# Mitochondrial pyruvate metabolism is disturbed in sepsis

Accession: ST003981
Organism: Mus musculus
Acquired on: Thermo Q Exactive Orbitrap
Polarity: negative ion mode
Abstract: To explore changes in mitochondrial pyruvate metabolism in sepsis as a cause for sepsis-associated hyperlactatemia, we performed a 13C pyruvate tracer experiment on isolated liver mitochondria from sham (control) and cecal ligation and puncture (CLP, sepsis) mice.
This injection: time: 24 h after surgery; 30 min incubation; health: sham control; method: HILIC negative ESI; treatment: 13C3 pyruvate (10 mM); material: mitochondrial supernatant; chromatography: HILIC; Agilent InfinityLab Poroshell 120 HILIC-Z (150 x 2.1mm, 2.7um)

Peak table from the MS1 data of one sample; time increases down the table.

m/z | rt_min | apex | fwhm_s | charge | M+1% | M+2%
441.369 | 29.54 | 3.1e5 | 14 | - | - | -
250.144 | 29.55 | 4.7e6 | 13 | 1 | 17 | -
449.301 | 29.55 | 2.1e6 | 14 | 1 | 28 | -
337.284 | 29.55 | 1.8e6 | 14 | 1 | 23 | -
451.353 | 29.55 | 7.2e5 | 27 | 1 | 29 | -
281.105 | 29.55 | 4.3e5 | 36 | - | - | -
297.253 | 29.55 | 3.9e5 | 17 | - | - | -
257.211 | 29.55 | 3.3e5 | 13 | - | - | -
485.278 | 29.56 | 5.5e6 | 11 | 1 | 24 | 5
377.316 | 29.56 | 4.4e5 | 14 | - | - | -
213.074 | 29.56 | 3.9e5 | 11 | - | - | -
366.263 | 29.57 | 7.5e5 | 39 | - | - | -
401.337 | 29.57 | 7.3e5 | 28 | - | - | -
410.290 | 29.57 | 3.5e5 | 31 | - | - | -
536.406 | 29.58 | 6.5e5 | 43 | - | - | -
398.309 | 29.58 | 3.7e5 | 16 | - | - | -
359.253 | 29.59 | 7.3e5 | 16 | - | - | -
529.305 | 29.60 | 2.6e6 | 11 | - | - | -
295.226 | 29.60 | 6.3e5 | 21 | - | - | -
136.077 | 29.60 | 3.2e5 | 82 | - | - | -
479.385 | 29.61 | 8.0e5 | 17 | - | - | -
212.069 | 29.61 | 4.8e5 | 174 | - | - | -
295.201 | 29.63 | 2.3e6 | 20 | 1 | 17 | -
320.305 | 29.63 | 1.3e6 | 17 | - | - | -
430.328 | 29.63 | 1.2e6 | 31 | 1 | 26 | -
421.306 | 29.63 | 1.1e6 | 26 | 1 | 29 | -
530.308 | 29.63 | 6.8e5 | 11 | - | - | -
507.344 | 29.63 | 3.4e5 | 108 | - | - | -
435.322 | 29.63 | 3.2e5 | 21 | - | - | -
573.331 | 29.64 | 1.6e6 | 10 | 1 | 28 | -
380.326 | 29.64 | 5.3e5 | 16 | - | - | -
466.364 | 29.64 | 4.0e5 | 13 | - | - | -
505.327 | 29.64 | 3.2e5 | 30 | - | - | -
324.253 | 29.65 | 1.1e6 | 29 | - | - | -
489.333 | 29.65 | 4.1e5 | 113 | - | - | -
352.247 | 29.66 | 1.8e6 | 15 | 1 | 20 | -
273.225 | 29.66 | 5.2e5 | 12 | - | - | -
340.247 | 29.67 | 1.7e6 | 14 | - | - | -
214.081 | 29.67 | 3.3e5 | 2 | - | - | -
168.176 | 29.68 | 7.9e5 | 14 | - | - | -
272.222 | 29.69 | 3.0e6 | 12 | - | - | -
617.357 | 29.69 | 7.8e5 | 10 | 1 | 27 | -
404.279 | 29.69 | 3.2e5 | 71 | - | - | -
362.253 | 29.70 | 2.2e6 | 17 | 1 | 21 | -
542.453 | 29.71 | 5.1e5 | 82 | - | - | -
661.383 | 29.71 | 4.5e5 | 11 | - | - | -
341.250 | 29.71 | 3.6e5 | 14 | - | - | -
439.317 | 29.72 | 1.1e6 | 38 | - | - | -
325.248 | 29.72 | 3.3e5 | 36 | - | - | -
205.159 | 29.73 | 2.1e6 | 14 | 1 | 17 | -
165.041 | 29.73 | 1.2e6 | 12 | - | - | -
262.180 | 29.73 | 8.1e5 | 20 | - | - | -
490.364 | 29.73 | 3.8e5 | 23 | - | - | -
326.186 | 29.74 | 2.4e6 | 12 | - | - | -
327.178 | 29.74 | 5.3e5 | 14 | - | - | -
269.222 | 29.74 | 3.9e5 | 19 | - | - | -
443.312 | 29.74 | 3.8e5 | 90 | - | - | -
379.295 | 29.74 | 9.4e5 | 17 | - | - | -
408.274 | 29.74 | 3.4e5 | 19 | - | - | -
440.320 | 29.74 | 3.3e5 | 27 | - | - | -
415.353 | 29.75 | 4.4e5 | 15 | - | - | -
213.074 | 29.75 | 4.1e5 | 8 | - | - | -
498.354 | 29.76 | 5.2e5 | 14 | - | - | -
305.211 | 29.76 | 4.0e5 | 17 | - | - | -
428.312 | 29.76 | 3.7e5 | 16 | - | - | -
212.080 | 29.76 | 3.5e5 | 25 | - | - | -
399.358 | 29.76 | 3.4e5 | 30 | - | - | -
269.211 | 29.77 | 8.3e5 | 13 | - | - | -
360.227 | 29.77 | 7.1e5 | 13 | - | - | -
421.378 | 29.77 | 6.4e5 | 22 | - | - | -
139.076 | 29.79 | 2.2e6 | 14 | - | - | -
192.139 | 29.79 | 6.1e5 | 17 | - | - | -
453.332 | 29.80 | 2.3e6 | 13 | 1 | 23 | -
389.256 | 29.80 | 1.5e6 | 13 | 1 | 20 | -
435.358 | 29.80 | 1.1e6 | 17 | 1 | 29 | -
444.343 | 29.80 | 3.9e5 | 17 | - | - | -
475.167 | 29.80 | 3.4e5 | 132 | - | - | -
454.372 | 29.80 | 3.3e5 | 17 | - | - | -
390.299 | 29.80 | 3.2e5 | 16 | - | - | -
414.285 | 29.81 | 9.5e5 | 18 | 1 | 30 | -
422.337 | 29.81 | 5.0e5 | 20 | - | - | -
482.359 | 29.81 | 4.9e5 | 16 | - | - | -
320.258 | 29.82 | 3.2e5 | 12 | - | - | -
346.248 | 29.83 | 1.2e6 | 17 | - | - | -
476.385 | 29.84 | 3.4e5 | 14 | - | - | -
212.080 | 29.84 | 3.3e5 | 5 | - | - | -
213.074 | 29.85 | 4.5e5 | 7 | - | - | -
391.253 | 29.85 | 4.5e5 | 11 | - | - | -
407.290 | 29.86 | 7.1e5 | 28 | - | - | -
347.268 | 29.86 | 5.8e5 | 14 | - | - | -
213.197 | 29.86 | 5.2e5 | 18 | - | - | -
376.261 | 29.86 | 4.0e5 | 10 | - | - | -
461.151 | 29.87 | 2.6e6 | 145 | 1 | 17 | 14
330.227 | 29.87 | 1.4e6 | 15 | - | - | -
399.285 | 29.87 | 1.3e6 | 16 | - | - | -
819.591 | 29.87 | 4.7e5 | 21 | - | - | -
372.274 | 29.87 | 4.2e5 | 14 | - | - | -
401.129 | 29.88 | 1.4e6 | 143 | - | - | -
429.332 | 29.88 | 5.3e5 | 16 | - | - | -
227.212 | 29.89 | 7.3e5 | 14 | - | - | -
415.259 | 29.89 | 5.3e5 | 15 | - | - | -
418.306 | 29.89 | 4.8e5 | 14 | - | - | -
293.186 | 29.89 | 3.7e5 | 16 | - | - | -
320.198 | 29.90 | 5.8e5 | 13 | - | - | -
653.301 | 29.90 | 3.4e5 | 7 | - | - | -
344.278 | 29.90 | 3.1e5 | 13 | - | - | -
437.337 | 29.91 | 4.5e5 | 16 | - | - | -
500.370 | 29.91 | 4.3e5 | 32 | - | - | -
485.359 | 29.92 | 1.5e6 | 13 | 1 | 27 | -
511.375 | 29.92 | 3.3e5 | 23 | - | - | -
426.321 | 29.92 | 3.3e5 | 16 | - | - | -
483.380 | 29.92 | 3.1e5 | 16 | - | - | -
296.222 | 29.93 | 2.7e6 | 14 | 1 | 19 | -
397.306 | 29.93 | 2.1e6 | 16 | 1 | 26 | -
433.306 | 29.93 | 2.0e6 | 13 | 1 | 27 | -
213.073 | 29.93 | 4.0e5 | 5 | - | - | -
492.380 | 29.93 | 3.8e5 | 18 | - | - | -
212.080 | 29.93 | 3.4e5 | 8 | - | - | -
337.204 | 29.96 | 5.5e6 | 11 | 1 | 16 | -
299.258 | 29.96 | 1.2e6 | 16 | 1 | 22 | -
212.070 | 29.96 | 4.8e5 | 13 | - | - | -
467.348 | 29.97 | 1.7e6 | 18 | 1 | 28 | -
361.247 | 29.97 | 5.3e5 | 13 | - | - | -
402.285 | 29.97 | 4.7e5 | 51 | - | - | -
213.074 | 29.97 | 4.5e5 | 8 | - | - | -
225.185 | 29.97 | 4.3e5 | 18 | - | - | -
475.353 | 29.98 | 3.7e5 | 76 | - | - | -
271.227 | 30.00 | 2.9e6 | 14 | - | - | -
407.326 | 30.00 | 1.1e6 | 30 | - | - | -
550.458 | 30.00 | 1.0e6 | 13 | 1 | 43 | -
297.253 | 30.02 | 7.7e5 | 14 | - | - | -
294.206 | 30.02 | 3.4e5 | 81 | - | - | -
483.343 | 30.04 | 1.0e6 | 51 | - | - | -
272.230 | 30.04 | 4.9e5 | 14 | - | - | -
356.234 | 30.05 | 3.9e5 | 10 | - | - | -
380.279 | 30.06 | 5.8e6 | 13 | 1 | 25 | -
342.263 | 30.06 | 1.2e6 | 14 | - | - | -
334.285 | 30.06 | 4.0e5 | 18 | - | - | -
213.186 | 30.07 | 9.9e5 | 24 | - | - | -
505.301 | 30.07 | 8.6e5 | 12 | 1 | 29 | -
424.305 | 30.08 | 5.2e5 | 22 | - | - | -
284.222 | 30.09 | 1.0e7 | 26 | 1 | 18 | -
269.186 | 30.09 | 6.2e5 | 14 | - | - | -
376.269 | 30.10 | 2.0e6 | 16 | 1 | 41 | -
403.295 | 30.11 | 3.9e5 | 148 | - | - | -
385.342 | 30.12 | 5.9e5 | 24 | - | - | -
512.443 | 30.12 | 5.5e5 | 20 | - | - | -
381.230 | 30.13 | 3.8e6 | 10 | 1 | 17 | -
299.232 | 30.13 | 3.6e6 | 13 | 1 | 17 | -
429.296 | 30.13 | 1.4e6 | 13 | 1 | 22 | -
326.268 | 30.13 | 4.4e5 | 17 | - | - | -
320.258 | 30.13 | 4.0e5 | 12 | - | - | -
531.317 | 30.13 | 3.8e5 | 12 | - | - | -
484.375 | 30.13 | 3.6e5 | 44 | - | - | -
486.427 | 30.13 | 3.3e5 | 17 | - | - | -
339.198 | 30.14 | 6.0e6 | 13 | 1 | 20 | 5
369.274 | 30.14 | 3.1e6 | 14 | 1 | 20 | -
449.337 | 30.14 | 4.7e5 | 19 | - | - | -
212.069 | 30.14 | 4.5e5 | 9 | - | - | -
470.396 | 30.14 | 3.9e5 | 17 | - | - | -
451.353 | 30.14 | 3.0e5 | 91 | - | - | -
99.009 | 30.16 | 7.5e5 | 269 | - | - | -
653.301 | 30.16 | 4.4e5 | 9 | - | - | -
459.343 | 30.16 | 3.1e5 | 18 | - | - | -
425.345 | 30.17 | 3.1e5 | 17 | - | - | -
351.252 | 30.18 | 1.1e6 | 13 | - | - | -
368.279 | 30.18 | 1.1e6 | 26 | - | - | -
197.154 | 30.19 | 1.8e6 | 13 | - | - | -
406.295 | 30.19 | 4.1e5 | 16 | - | - | -
378.258 | 30.19 | 3.6e5 | 12 | - | - | -
377.264 | 30.19 | 3.4e5 | 9 | - | - | -
142.124 | 30.20 | 4.1e6 | 15 | 1 | 9 | -
386.289 | 30.20 | 1.5e6 | 14 | - | - | -
405.286 | 30.20 | 1.2e6 | 11 | - | - | -
395.327 | 30.20 | 3.4e5 | 14 | - | - | -
405.310 | 30.21 | 6.9e5 | 15 | - | - | -
332.269 | 30.21 | 3.1e5 | 139 | - | - | -
393.310 | 30.22 | 1.7e6 | 14 | 1 | 27 | -
388.284 | 30.22 | 5.2e5 | 13 | - | - | -
393.284 | 30.22 | 4.7e5 | 226 | - | - | -
493.328 | 30.22 | 3.9e5 | 21 | - | - | -
424.353 | 30.22 | 3.7e5 | 18 | - | - | -
212.080 | 30.22 | 4.7e5 | 9 | - | - | -
355.266 | 30.23 | 3.3e6 | 13 | 1 | 11 | -
425.256 | 30.23 | 2.1e6 | 10 | 1 | 22 | -
376.261 | 30.24 | 1.1e6 | 12 | - | - | -
212.080 | 30.24 | 3.9e5 | 2 | - | - | -
387.293 | 30.24 | 3.8e5 | 11 | - | - | -
407.299 | 30.24 | 3.3e5 | 139 | - | - | -
382.269 | 30.24 | 3.3e5 | 13 | - | - | -
384.252 | 30.24 | 3.2e5 | 12 | - | - | -
442.291 | 30.25 | 3.3e5 | 9 | - | - | -
345.192 | 30.26 | 6.9e5 | 13 | - | - | -
418.306 | 30.26 | 4.8e5 | 14 | - | - | -
290.175 | 30.26 | 3.2e5 | 12 | - | - | -
430.364 | 30.27 | 2.6e6 | 17 | 1 | 25 | -
431.312 | 30.27 | 1.2e6 | 20 | 1 | 22 | -
469.283 | 30.28 | 1.1e6 | 12 | 1 | 27 | -
114.092 | 30.29 | 1.7e6 | 18 | - | - | -
487.353 | 30.29 | 5.5e5 | 25 | - | - | -
